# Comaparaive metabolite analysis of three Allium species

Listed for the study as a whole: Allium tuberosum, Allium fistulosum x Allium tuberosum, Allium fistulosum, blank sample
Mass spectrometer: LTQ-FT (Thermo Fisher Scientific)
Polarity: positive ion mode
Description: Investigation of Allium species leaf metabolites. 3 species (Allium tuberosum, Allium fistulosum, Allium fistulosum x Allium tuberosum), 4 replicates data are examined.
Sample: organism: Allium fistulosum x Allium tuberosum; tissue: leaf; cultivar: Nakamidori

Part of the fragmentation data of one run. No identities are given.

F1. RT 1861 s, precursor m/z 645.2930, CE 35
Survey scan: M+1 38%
High, >25% at m/z 492.1171; 613.1486.
Mid, 5-25% at m/z 480.1980; 627.1651.
Low, <5% at m/z 369.1964; 448.2265; 460.2374; 524.1815; 595.2317; 626.2044.

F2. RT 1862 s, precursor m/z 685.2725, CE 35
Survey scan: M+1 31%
High, >25% at m/z 342.1131; 518.0976.
Low, <5% at m/z 325.3356; 368.2574; 509.1712.

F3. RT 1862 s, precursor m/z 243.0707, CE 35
High, >25% at m/z 201.9145; 225.1889.
Mid, 5-25% at m/z 179.0668; 234.9633.
Low, <5% at m/z 155.1341; 214.8271.

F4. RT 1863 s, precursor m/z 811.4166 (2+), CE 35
High, >25% at m/z 679.7975; 680.5181; 736.5653.
Mid, 5-25% at m/z 666.0742; 723.0425; 737.5859; 788.1652; 793.4619; 1164.5066; 1165.4915.

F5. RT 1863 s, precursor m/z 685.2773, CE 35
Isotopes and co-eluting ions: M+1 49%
High, >25% at m/z 342.1450; 518.1245.
Low, <5% at m/z 325.1060; 368.1724; 509.1609.

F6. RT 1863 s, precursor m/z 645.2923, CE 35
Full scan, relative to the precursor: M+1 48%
High, >25% at m/z 492.1974; 613.1188; 627.1933.
Mid, 5-25% at m/z 460.2993; 480.1166; 505.2819; 523.2404; 524.2863; 595.1306; 626.1486.

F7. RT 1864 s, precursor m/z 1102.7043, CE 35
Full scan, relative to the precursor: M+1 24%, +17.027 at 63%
High, >25% at m/z 647.2871; 665.2852; 666.2347; 1084.6079.
Mid, 5-25% at m/z 485.3503; 486.2950; 608.3346; 648.2781; 892.4633; 1044.5928.

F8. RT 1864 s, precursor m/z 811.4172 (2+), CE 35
High, >25% at m/z 680.0663; 736.6237.
Mid, 5-25% at m/z 680.9853; 722.6771; 737.4964; 787.8537; 788.6130; 793.1920; 1164.5081; 1165.5592.

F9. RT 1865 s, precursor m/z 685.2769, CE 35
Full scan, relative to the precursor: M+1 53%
High, >25% at m/z 342.2595; 518.0955.
Low, <5% at m/z 325.1833; 368.1938.

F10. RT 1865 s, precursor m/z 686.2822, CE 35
High, >25% at m/z 342.1671; 518.1105; 519.0898.
Mid, 5-25% at m/z 343.2320.
Low, <5% at m/z 325.1233; 368.0951; 509.2513.

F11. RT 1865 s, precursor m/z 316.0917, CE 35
High, >25% at m/z 273.2173; 274.9836; 287.9367; 298.1897.
Mid, 5-25% at m/z 256.2278; 271.9110; 295.3334; 306.8131; 307.9521; 308.9714.

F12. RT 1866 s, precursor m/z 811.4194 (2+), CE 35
High, >25% at m/z 680.1182; 736.3024; 737.0284; 788.1359; 1164.5063.
Mid, 5-25% at m/z 666.0886; 681.0422; 722.6116; 793.2734; 1165.5354.

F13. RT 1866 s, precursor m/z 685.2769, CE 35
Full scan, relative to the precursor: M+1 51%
High, >25% at m/z 342.1749; 518.0721.
Low, <5% at m/z 325.1636; 368.1549.

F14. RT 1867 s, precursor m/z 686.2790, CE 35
High, >25% at m/z 342.1995; 518.1436; 519.1117.
Mid, 5-25% at m/z 325.1720; 343.2587.
Low, <5% at m/z 326.2369; 368.0995; 369.2377; 509.1923.

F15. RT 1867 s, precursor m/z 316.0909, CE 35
High, >25% at m/z 255.1592; 255.9221; 260.3105; 273.1984; 274.9669; 288.0840; 297.2445; 298.1871.
Mid, 5-25% at m/z 283.1124; 307.8679.

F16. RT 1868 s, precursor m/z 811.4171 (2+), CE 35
High, >25% at m/z 680.1143; 736.6112.
Mid, 5-25% at m/z 666.5883; 681.0184; 723.0756; 737.5384; 787.8140; 788.6068; 1164.5544; 1165.5247.

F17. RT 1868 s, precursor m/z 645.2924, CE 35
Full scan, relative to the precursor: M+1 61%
High, >25% at m/z 613.1587; 627.1418.
Mid, 5-25% at m/z 492.1702; 595.3206; 626.2509.
Low, <5% at m/z 594.5923; 599.1379.

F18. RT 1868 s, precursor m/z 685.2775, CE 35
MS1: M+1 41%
High, >25% at m/z 342.1338; 518.0643.
Mid, 5-25% at m/z 325.2450.
Low, <5% at m/z 368.1299.

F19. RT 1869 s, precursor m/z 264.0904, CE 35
High, >25% at m/z 249.1549.
Mid, 5-25% at m/z 218.0943; 235.9876.
Low, <5% at m/z 246.1838; 251.0681.

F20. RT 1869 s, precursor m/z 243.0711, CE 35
High, >25% at m/z 225.2578.
Mid, 5-25% at m/z 169.0544; 186.8763; 202.0546; 215.2385; 226.2741.
Low, <5% at m/z 146.9949; 164.9425; 207.0809; 221.7798.

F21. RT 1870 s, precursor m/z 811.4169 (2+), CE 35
High, >25% at m/z 679.8116; 680.5131; 736.3120; 736.9894; 788.0913; 1164.5485; 1165.5726.
Mid, 5-25% at m/z 666.0687; 722.6243; 793.2155.

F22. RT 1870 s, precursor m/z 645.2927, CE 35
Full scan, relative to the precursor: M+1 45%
High, >25% at m/z 595.1954; 613.1411; 627.0954.
Low, <5% at m/z 492.1787; 567.2886.

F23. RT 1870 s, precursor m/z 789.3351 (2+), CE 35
High, >25% at m/z 636.1913; 755.1607; 757.2805; 764.2277; 771.2169; 773.1905.
Mid, 5-25% at m/z 712.7755; 739.2912; 753.2443; 762.2613.

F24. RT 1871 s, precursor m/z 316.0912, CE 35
High, >25% at m/z 261.1424; 270.0646; 272.9823; 279.1115; 298.3224.
Mid, 5-25% at m/z 251.0762; 286.2007; 288.0879; 295.6849; 300.8786.

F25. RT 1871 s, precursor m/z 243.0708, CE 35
High, >25% at m/z 225.1340.
Mid, 5-25% at m/z 201.9675.
Low, <5% at m/z 173.1175; 207.1763; 227.2364; 234.1096.

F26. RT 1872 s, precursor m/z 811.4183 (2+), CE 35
High, >25% at m/z 680.1074; 736.5779.
Mid, 5-25% at m/z 666.5451; 681.0189; 722.3418; 723.0325; 737.5387; 788.1384; 1164.5358; 1165.6086.

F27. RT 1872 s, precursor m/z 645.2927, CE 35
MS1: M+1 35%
High, >25% at m/z 595.1603; 613.1220; 627.2624.
Mid, 5-25% at m/z 567.3455; 626.5996.
Low, <5% at m/z 599.2634.

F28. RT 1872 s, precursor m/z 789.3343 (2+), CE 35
High, >25% at m/z 755.1618; 757.1926; 764.3052; 771.2351; 773.2158.
Mid, 5-25% at m/z 636.1896; 696.7201; 712.7177; 739.2059; 753.3303.

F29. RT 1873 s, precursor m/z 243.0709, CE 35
High, >25% at m/z 225.0875.
Mid, 5-25% at m/z 187.1731; 202.0861; 234.1059; 235.2601.
Low, <5% at m/z 198.1959; 199.0264; 199.8916.

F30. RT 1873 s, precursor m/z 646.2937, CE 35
High, >25% at m/z 595.2359; 596.2212; 613.1561; 614.1978; 627.1767; 628.1783.
Mid, 5-25% at m/z 568.2133.
Low, <5% at m/z 567.2678.

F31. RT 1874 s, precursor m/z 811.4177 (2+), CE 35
High, >25% at m/z 680.0602; 736.3099; 737.0031; 1164.5854.
Mid, 5-25% at m/z 666.0583; 680.9968; 722.6203; 787.8580; 788.5196; 1165.5210.

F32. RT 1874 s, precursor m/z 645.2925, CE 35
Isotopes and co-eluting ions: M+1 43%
High, >25% at m/z 595.1621; 613.1603; 627.1533.
Mid, 5-25% at m/z 567.3746.
Low, <5% at m/z 599.3367.

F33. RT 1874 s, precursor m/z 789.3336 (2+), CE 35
High, >25% at m/z 755.4389; 757.3979; 771.4506; 773.3843.
Mid, 5-25% at m/z 636.3098; 694.9166; 696.8625; 739.4978; 759.3931; 764.2155.

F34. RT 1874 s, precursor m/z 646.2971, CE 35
High, >25% at m/z 595.2049; 596.2471; 613.1766; 614.1444; 627.2150; 628.2042.
Mid, 5-25% at m/z 568.2466.
Low, <5% at m/z 567.2734.

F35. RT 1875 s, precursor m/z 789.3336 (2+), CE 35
High, >25% at m/z 712.6948; 755.3242; 757.1805; 764.3026; 771.2124; 773.2867.
Mid, 5-25% at m/z 636.3074; 696.7648; 739.2781; 753.2430.

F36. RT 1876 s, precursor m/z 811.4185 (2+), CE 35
High, >25% at m/z 680.1005; 736.6240.
Mid, 5-25% at m/z 666.0895; 723.1020; 737.5472; 788.0827; 793.1974; 1164.5911; 1165.6527; 1221.5651.

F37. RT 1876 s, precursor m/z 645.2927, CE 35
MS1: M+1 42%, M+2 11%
High, >25% at m/z 595.1710; 613.2505; 627.1572.
Mid, 5-25% at m/z 567.2439.
Low, <5% at m/z 599.1610.

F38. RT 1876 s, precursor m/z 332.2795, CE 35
High, >25% at m/z 314.2981.
Mid, 5-25% at m/z 132.0968; 296.2234.

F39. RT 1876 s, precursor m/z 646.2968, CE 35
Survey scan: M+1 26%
High, >25% at m/z 595.2591; 596.2565; 613.1125; 614.2154; 627.2028; 628.2477.
Mid, 5-25% at m/z 567.2130.
Low, <5% at m/z 568.2515.

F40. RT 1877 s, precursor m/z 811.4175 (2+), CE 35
High, >25% at m/z 680.1171; 736.5798.
Mid, 5-25% at m/z 666.1164; 681.0605; 722.6003; 737.4731; 788.4924; 793.5706; 1164.5442; 1165.5415.

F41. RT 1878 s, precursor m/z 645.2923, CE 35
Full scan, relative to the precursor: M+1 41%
High, >25% at m/z 595.1398; 613.1746; 627.1646.
Mid, 5-25% at m/z 567.3029.

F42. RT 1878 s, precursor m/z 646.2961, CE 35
High, >25% at m/z 595.1967; 596.2740; 613.1468; 614.1276; 627.1732; 628.1956.
Low, <5% at m/z 567.3089; 568.2666; 600.2065.

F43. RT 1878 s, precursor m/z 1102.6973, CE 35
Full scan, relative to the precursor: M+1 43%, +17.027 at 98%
High, >25% at m/z 647.2923; 665.2451; 666.2787; 1084.6455.
Mid, 5-25% at m/z 485.2468; 486.2622; 648.3073; 892.3553; 1044.5039; 1083.5406.

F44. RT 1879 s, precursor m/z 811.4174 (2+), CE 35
High, >25% at m/z 680.0493; 736.5798.
Mid, 5-25% at m/z 666.0770; 681.0238; 722.6580; 737.5174; 787.8550; 788.6098; 1164.5740; 1165.5604.

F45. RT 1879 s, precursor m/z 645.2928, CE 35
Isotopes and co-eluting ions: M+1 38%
High, >25% at m/z 595.2327; 613.1180; 627.1255.
Mid, 5-25% at m/z 567.2485.

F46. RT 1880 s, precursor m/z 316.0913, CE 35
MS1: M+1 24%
High, >25% at m/z 261.0329; 288.2043; 297.1754; 298.2544.
Mid, 5-25% at m/z 258.0239; 270.1821; 273.0556; 279.0076; 299.3304; 301.3135.

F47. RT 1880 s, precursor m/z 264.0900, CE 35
High, >25% at m/z 248.9648.
Mid, 5-25% at m/z 217.9989.
Low, <5% at m/z 246.1235.

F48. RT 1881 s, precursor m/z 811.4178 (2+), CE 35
High, >25% at m/z 680.0919; 736.6016.
Mid, 5-25% at m/z 666.0620; 680.9228; 722.6135; 737.4987; 787.8517; 788.6179; 1164.5361; 1165.5602.

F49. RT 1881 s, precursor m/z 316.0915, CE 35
High, >25% at m/z 288.2938; 297.2188; 298.0861; 308.1261.
Mid, 5-25% at m/z 251.0081; 260.7288; 272.8069; 275.1239; 289.1606; 301.0959.

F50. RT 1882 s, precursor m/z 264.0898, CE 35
High, >25% at m/z 249.1016.
Mid, 5-25% at m/z 218.1047; 246.2960.
Low, <5% at m/z 190.1273; 223.0532; 236.0108; 251.1451.

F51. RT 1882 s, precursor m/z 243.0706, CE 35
High, >25% at m/z 201.9243; 225.1428.
Mid, 5-25% at m/z 169.1559; 183.1760; 193.1799; 200.9402; 207.1791; 221.8700; 223.0564; 235.1081.

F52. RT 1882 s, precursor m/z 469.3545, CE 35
High, >25% at m/z 424.8621; 426.0438; 451.0032; 452.9764; 453.9851.
Mid, 5-25% at m/z 291.9486; 298.1759; 352.8956; 423.2102; 437.4290.

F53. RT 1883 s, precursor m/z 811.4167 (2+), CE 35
High, >25% at m/z 679.8209; 680.5258; 736.5799.
Mid, 5-25% at m/z 666.0643; 722.5828; 737.5292; 788.0764; 1065.4258; 1164.5027; 1165.5148.

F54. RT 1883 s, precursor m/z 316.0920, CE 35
High, >25% at m/z 273.1515; 275.1296; 297.3102; 298.1330.
Mid, 5-25% at m/z 133.0636; 260.1629; 270.3231; 279.0773; 288.3172; 300.1688.

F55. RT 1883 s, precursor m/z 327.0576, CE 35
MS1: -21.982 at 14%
High, >25% at m/z 162.9953; 236.8756; 280.9898.
Mid, 5-25% at m/z 147.0634; 178.9953; 251.0429; 270.1658; 284.2126; 308.1803; 309.1457.

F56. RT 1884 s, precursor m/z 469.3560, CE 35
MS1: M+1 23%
High, >25% at m/z 424.9976; 451.2163; 452.9247; 453.9756.
Mid, 5-25% at m/z 325.0591; 383.0440; 422.8510; 426.0290; 445.3743; 455.2161.

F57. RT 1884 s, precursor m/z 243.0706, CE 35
High, >25% at m/z 202.0429; 225.0903; 234.9083.
Mid, 5-25% at m/z 197.0753; 199.0305; 222.0035; 226.0228.
Low, <5% at m/z 144.0009; 198.1858; 201.1790.

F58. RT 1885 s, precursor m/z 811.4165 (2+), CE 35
High, >25% at m/z 680.0866; 736.5815.
Mid, 5-25% at m/z 666.0345; 680.9850; 722.6363; 737.4433; 788.1537; 1065.4240; 1164.5466; 1165.5610.

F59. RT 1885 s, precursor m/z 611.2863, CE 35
High, >25% at m/z 397.2431; 398.2132; 448.2389; 449.2229; 578.2220.
Mid, 5-25% at m/z 195.0925; 366.2378; 399.2180; 437.1970; 450.2913.

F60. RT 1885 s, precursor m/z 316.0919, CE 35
High, >25% at m/z 274.7372; 288.2251; 294.3607; 298.1501.
Mid, 5-25% at m/z 261.1540; 270.2065; 284.3179; 297.1403; 300.2908; 306.9510.

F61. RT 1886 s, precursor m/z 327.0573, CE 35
High, >25% at m/z 162.9397; 236.1815; 236.9146.
Mid, 5-25% at m/z 147.0571; 178.9904; 250.9571; 269.0150; 281.0004; 284.0392; 309.2415.

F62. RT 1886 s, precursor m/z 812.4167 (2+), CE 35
High, >25% at m/z 680.8718; 736.7618; 737.4903.
Mid, 5-25% at m/z 666.6108; 680.2481; 681.5132; 723.2752; 789.0734; 1165.5272; 1166.5300.

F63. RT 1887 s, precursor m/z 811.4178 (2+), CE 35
High, >25% at m/z 680.5279; 736.5992.
Mid, 5-25% at m/z 666.0771; 679.7888; 722.6725; 737.5522; 788.0640; 1164.5377; 1165.5392; 1221.5548.

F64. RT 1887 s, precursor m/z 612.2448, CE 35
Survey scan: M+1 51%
High, >25% at m/z 177.0238; 344.1222; 398.2104; 399.2667; 450.2066.
Mid, 5-25% at m/z 269.0601; 397.2455; 448.1935; 449.2124; 579.3126.

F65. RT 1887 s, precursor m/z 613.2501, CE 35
High, >25% at m/z 177.0653; 344.1341.
Mid, 5-25% at m/z 178.1279; 181.1740; 269.0423; 345.2001; 399.2752; 448.2340; 450.2465; 451.2661.

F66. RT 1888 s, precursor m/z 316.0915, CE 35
High, >25% at m/z 203.1426; 260.9550; 273.3320; 275.1714; 279.9589; 288.2321; 298.1620.
Mid, 5-25% at m/z 223.1093; 286.3511; 297.2197.

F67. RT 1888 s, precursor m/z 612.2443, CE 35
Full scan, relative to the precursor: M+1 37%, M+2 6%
High, >25% at m/z 177.0772; 344.2233.
Mid, 5-25% at m/z 181.1132; 269.1591; 398.2548; 399.2260; 449.3129; 450.3450; 579.2695.
Low, <5% at m/z 397.2178.

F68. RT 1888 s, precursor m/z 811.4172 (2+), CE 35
High, >25% at m/z 680.0929; 736.2947; 737.0495; 788.0858; 1164.5166.
Mid, 5-25% at m/z 666.1345; 681.0563; 722.6498; 793.2183; 1165.5054.

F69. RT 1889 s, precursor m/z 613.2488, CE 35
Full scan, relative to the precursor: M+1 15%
High, >25% at m/z 177.0192; 344.1036.
Mid, 5-25% at m/z 181.1324; 269.0724; 345.1367.

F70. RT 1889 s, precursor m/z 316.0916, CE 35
High, >25% at m/z 164.1924; 242.0845; 258.0913; 260.9443; 272.0636; 275.0799; 288.1740; 299.9968; 307.9059.
Mid, 5-25% at m/z 270.2426.

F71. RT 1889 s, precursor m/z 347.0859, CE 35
High, >25% at m/z 301.2281; 302.9255; 321.9729; 328.3416; 329.1746; 331.0846; 332.0594.
Mid, 5-25% at m/z 250.7902; 311.0293; 318.3323.

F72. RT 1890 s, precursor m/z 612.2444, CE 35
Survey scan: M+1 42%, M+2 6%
High, >25% at m/z 177.0649; 344.1110.
Mid, 5-25% at m/z 181.1781; 269.1117; 398.2397; 399.3129; 449.2167; 450.2069; 579.2742.
Low, <5% at m/z 397.2606.

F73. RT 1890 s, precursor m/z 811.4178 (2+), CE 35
High, >25% at m/z 680.1382; 736.4183; 737.0718; 1164.5475.
Mid, 5-25% at m/z 666.5345; 681.1366; 722.6328; 787.8328; 788.6175; 1165.5691.

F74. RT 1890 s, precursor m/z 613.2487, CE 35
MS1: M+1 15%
High, >25% at m/z 177.0672; 344.1300.
Mid, 5-25% at m/z 181.1261; 269.0521; 345.1239.
Low, <5% at m/z 178.0628; 409.1716; 451.1620.

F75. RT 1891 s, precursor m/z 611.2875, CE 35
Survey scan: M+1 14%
High, >25% at m/z 397.2364; 398.2084; 448.2253; 449.2207; 578.2092.
Mid, 5-25% at m/z 195.0354; 369.2394; 399.2495; 437.1819; 450.2026.

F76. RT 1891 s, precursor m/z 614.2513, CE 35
High, >25% at m/z 177.1097; 178.0716; 344.1812; 345.1672.
Mid, 5-25% at m/z 181.0775; 269.1178; 270.2003; 346.2505; 448.2164.
Low, <5% at m/z 449.2634.

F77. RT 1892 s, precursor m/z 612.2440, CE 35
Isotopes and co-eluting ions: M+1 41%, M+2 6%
High, >25% at m/z 177.1168; 344.1112.
Mid, 5-25% at m/z 181.0947; 269.1342; 398.1958; 399.2731; 449.2347; 450.2319.
Low, <5% at m/z 397.1625; 579.4099.

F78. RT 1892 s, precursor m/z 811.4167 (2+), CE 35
High, >25% at m/z 680.0427; 736.6138.
Mid, 5-25% at m/z 665.9695; 681.0241; 722.6299; 737.5452; 788.1351; 793.2561; 1164.4885; 1165.5403.

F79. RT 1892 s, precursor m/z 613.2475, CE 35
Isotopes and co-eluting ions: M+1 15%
High, >25% at m/z 177.0623; 344.1469.
Mid, 5-25% at m/z 181.1169; 269.1528; 345.2010.
Low, <5% at m/z 178.1408; 409.1284.

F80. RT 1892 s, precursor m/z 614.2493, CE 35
High, >25% at m/z 177.0771; 178.1251; 344.1923; 345.1821; 346.2064.
Mid, 5-25% at m/z 181.1474; 269.0833; 270.1136; 448.2219; 449.3438.

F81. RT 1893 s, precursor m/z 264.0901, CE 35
High, >25% at m/z 249.0510.
Mid, 5-25% at m/z 217.9074; 246.2686.
Low, <5% at m/z 235.9904.

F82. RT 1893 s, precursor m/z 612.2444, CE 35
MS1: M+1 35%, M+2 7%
High, >25% at m/z 177.1049; 344.1574.
Mid, 5-25% at m/z 181.1703; 269.1321; 397.3041; 398.2757; 399.3473; 449.2522; 450.2337; 579.2430.

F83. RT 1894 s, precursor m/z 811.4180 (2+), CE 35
High, >25% at m/z 680.1116; 736.6015.
Mid, 5-25% at m/z 681.0625; 722.4083; 723.0789; 737.4692; 787.8782; 788.5845; 1164.5746; 1165.5806.

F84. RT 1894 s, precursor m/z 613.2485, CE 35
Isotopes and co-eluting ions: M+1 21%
High, >25% at m/z 177.0772; 344.1795.
Mid, 5-25% at m/z 181.0898; 269.0365; 345.1791.
Low, <5% at m/z 409.1909; 451.2359.

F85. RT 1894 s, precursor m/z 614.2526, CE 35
High, >25% at m/z 177.1179; 344.1333; 345.1225; 448.1852.
Mid, 5-25% at m/z 178.1740; 181.1155; 182.1506; 269.0165; 270.0809; 346.1491.

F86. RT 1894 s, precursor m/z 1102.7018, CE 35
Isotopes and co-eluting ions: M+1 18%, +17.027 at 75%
High, >25% at m/z 647.3024; 665.2422; 666.2662; 1084.7471.
Mid, 5-25% at m/z 485.2479; 486.2379; 648.3838; 892.3938; 1044.5597; 1083.6577.

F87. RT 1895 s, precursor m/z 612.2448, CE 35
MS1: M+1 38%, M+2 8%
High, >25% at m/z 177.0282; 344.1221; 450.1966.
Mid, 5-25% at m/z 181.1289; 269.1527; 397.2526; 398.3331; 399.3687; 449.2544; 579.3669.

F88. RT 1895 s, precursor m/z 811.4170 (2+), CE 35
High, >25% at m/z 680.0866; 736.3188; 737.0111.
Mid, 5-25% at m/z 680.9526; 723.0146; 787.8886; 788.5828; 1065.5137; 1164.5388; 1165.5347.

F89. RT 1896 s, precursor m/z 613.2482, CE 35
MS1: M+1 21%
High, >25% at m/z 177.1128; 344.1414.
Mid, 5-25% at m/z 181.0863; 269.0217; 345.2289; 400.3102; 448.1823; 450.2325; 451.2039.
Low, <5% at m/z 399.2819.

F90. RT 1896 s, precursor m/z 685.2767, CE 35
High, >25% at m/z 492.1022.
Low, <5% at m/z 325.2451; 509.1801; 518.1378.

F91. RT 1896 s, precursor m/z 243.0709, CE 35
High, >25% at m/z 201.9969; 225.1301; 235.2876.
Mid, 5-25% at m/z 157.1138; 201.0895; 213.1580; 215.2253; 221.2096.
Low, <5% at m/z 152.9860; 226.9649.

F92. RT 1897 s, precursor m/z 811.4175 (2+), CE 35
High, >25% at m/z 680.0786; 736.5988.
Mid, 5-25% at m/z 666.0888; 681.0515; 737.4825; 787.8533; 788.5045; 1164.5736; 1165.5574; 1221.5479.

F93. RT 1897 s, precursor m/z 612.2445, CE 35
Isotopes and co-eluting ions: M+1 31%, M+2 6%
High, >25% at m/z 177.0527; 344.1433; 397.1877; 398.2315; 399.1991; 449.2607; 450.1917; 579.3089.
Mid, 5-25% at m/z 269.0504; 448.2689.

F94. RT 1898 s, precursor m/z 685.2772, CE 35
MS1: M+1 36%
High, >25% at m/z 492.0793.
Low, <5% at m/z 509.2734; 518.1106.

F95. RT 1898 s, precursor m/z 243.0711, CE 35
High, >25% at m/z 201.8974; 225.1274; 235.0637.
Mid, 5-25% at m/z 173.1951; 187.1571; 199.1250; 199.9969; 201.0215; 215.0168; 235.7959.

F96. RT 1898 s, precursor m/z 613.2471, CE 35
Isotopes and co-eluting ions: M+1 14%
High, >25% at m/z 177.0681; 344.1453; 345.1735; 451.2556.
Mid, 5-25% at m/z 269.0260; 398.2601; 399.2743; 400.2350; 448.2089; 450.2263.

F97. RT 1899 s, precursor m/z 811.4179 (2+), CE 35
High, >25% at m/z 680.0605; 736.5746.
Mid, 5-25% at m/z 666.4901; 680.9763; 737.4955; 787.8320; 788.5712; 793.1429; 1164.5327; 1165.6143.

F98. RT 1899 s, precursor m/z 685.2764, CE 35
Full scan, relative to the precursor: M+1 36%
High, >25% at m/z 492.0228.
Low, <5% at m/z 509.2249.

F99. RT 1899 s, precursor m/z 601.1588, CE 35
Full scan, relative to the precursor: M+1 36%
High, >25% at m/z 464.8323.
Mid, 5-25% at m/z 318.9350; 378.9722.
Low, <5% at m/z 360.9553; 362.9551; 404.9390; 420.8406; 446.9486; 515.0008; 583.2388.

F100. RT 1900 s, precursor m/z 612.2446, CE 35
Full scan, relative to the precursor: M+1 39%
High, >25% at m/z 344.1319; 397.2672; 398.2678; 399.2629; 449.2392; 450.2448; 579.2562.
Mid, 5-25% at m/z 177.0584; 448.2076; 594.1743.

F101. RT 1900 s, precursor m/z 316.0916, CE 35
High, >25% at m/z 261.0706; 273.0753; 288.2919; 297.2734; 298.1561; 301.1724.
Mid, 5-25% at m/z 229.1934; 286.2366; 293.2961; 299.1295.

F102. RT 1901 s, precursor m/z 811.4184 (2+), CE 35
High, >25% at m/z 680.0605; 736.3157; 737.0684; 788.0308; 1164.6345.
Mid, 5-25% at m/z 666.0231; 681.0114; 722.7186; 1165.6169; 1221.5549.

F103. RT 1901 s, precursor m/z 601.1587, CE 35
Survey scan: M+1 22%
High, >25% at m/z 465.0035.
Mid, 5-25% at m/z 318.9503; 378.9414; 515.1285.
Low, <5% at m/z 360.9614; 362.9923; 404.8558.

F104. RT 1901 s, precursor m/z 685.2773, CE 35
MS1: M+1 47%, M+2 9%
High, >25% at m/z 492.0363.
Mid, 5-25% at m/z 509.2113.
Low, <5% at m/z 342.2803.

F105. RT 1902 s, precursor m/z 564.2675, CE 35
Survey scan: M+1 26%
High, >25% at m/z 392.9482.
Mid, 5-25% at m/z 213.0695; 357.0152; 374.3846; 375.0161; 471.7939; 534.9133; 542.6342.
Low, <5% at m/z 291.1220; 410.8765.

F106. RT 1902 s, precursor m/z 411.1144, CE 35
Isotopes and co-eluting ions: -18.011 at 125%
High, >25% at m/z 393.2769; 394.9438; 396.0037.
Mid, 5-25% at m/z 324.9879; 364.3591; 365.2167; 367.0885; 374.8626; 392.2895.
Low, <5% at m/z 387.8199.

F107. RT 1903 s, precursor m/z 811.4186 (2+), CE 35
High, >25% at m/z 680.1055; 736.5498.
Mid, 5-25% at m/z 666.0119; 681.0175; 722.6031; 737.4866; 788.1198; 801.8542; 1164.4929; 1165.5916.

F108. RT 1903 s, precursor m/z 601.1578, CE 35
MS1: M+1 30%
High, >25% at m/z 464.8894.
Mid, 5-25% at m/z 318.9330; 378.8805.
Low, <5% at m/z 360.9433; 363.1392; 515.0455.

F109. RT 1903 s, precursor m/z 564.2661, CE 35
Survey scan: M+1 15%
High, >25% at m/z 392.9547.
Mid, 5-25% at m/z 212.9584; 374.9544; 534.5485; 542.7628.
Low, <5% at m/z 230.9612; 291.1212; 356.9631; 410.8358; 548.5154.

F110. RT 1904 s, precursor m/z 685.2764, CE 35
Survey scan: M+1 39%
High, >25% at m/z 492.0848.
Mid, 5-25% at m/z 509.2454.

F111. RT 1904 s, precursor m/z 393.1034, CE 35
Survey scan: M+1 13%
High, >25% at m/z 291.0105; 374.9897.
Mid, 5-25% at m/z 127.0163; 212.9796; 230.9716; 248.9729; 272.9992; 357.0610.
Low, <5% at m/z 187.1176; 338.8403.

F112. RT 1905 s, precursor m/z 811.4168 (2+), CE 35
High, >25% at m/z 680.0744; 736.5860.
Mid, 5-25% at m/z 666.4987; 681.0006; 737.6052; 788.0723; 793.1746; 1065.4684; 1164.5745; 1165.5708.

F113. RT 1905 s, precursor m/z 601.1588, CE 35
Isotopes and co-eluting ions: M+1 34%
High, >25% at m/z 464.8545.
Mid, 5-25% at m/z 318.7883; 378.9938.
Low, <5% at m/z 362.8231; 404.8714; 515.0231.

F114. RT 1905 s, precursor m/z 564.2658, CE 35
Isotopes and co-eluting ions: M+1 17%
High, >25% at m/z 393.0627.
Mid, 5-25% at m/z 212.9852; 290.9821; 356.9517; 374.9890.
Low, <5% at m/z 374.3138; 410.7142; 471.7394; 534.6249; 542.7734.

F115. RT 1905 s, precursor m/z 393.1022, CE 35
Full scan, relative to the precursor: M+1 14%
High, >25% at m/z 291.0507; 375.0377.
Mid, 5-25% at m/z 127.0527; 213.0109; 231.0062; 249.0308; 273.0511; 357.0049.
Low, <5% at m/z 187.1033.

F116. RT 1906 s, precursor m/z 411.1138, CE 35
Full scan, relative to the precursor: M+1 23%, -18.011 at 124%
High, >25% at m/z 366.9328; 393.2271; 395.1012; 396.1120.
Mid, 5-25% at m/z 251.1710; 294.9561; 323.0103; 364.9863; 367.9069; 379.0686.

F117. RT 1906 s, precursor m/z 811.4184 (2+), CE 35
High, >25% at m/z 680.0661; 736.6189.
Mid, 5-25% at m/z 665.7628; 681.0770; 723.0673; 737.4583; 787.8770; 788.5810; 1164.5610; 1165.5446.

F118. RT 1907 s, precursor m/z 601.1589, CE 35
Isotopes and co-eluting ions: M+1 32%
High, >25% at m/z 464.8645.
Mid, 5-25% at m/z 378.8851; 515.0327.
Low, <5% at m/z 319.0092; 360.7414; 363.0245; 404.7044.
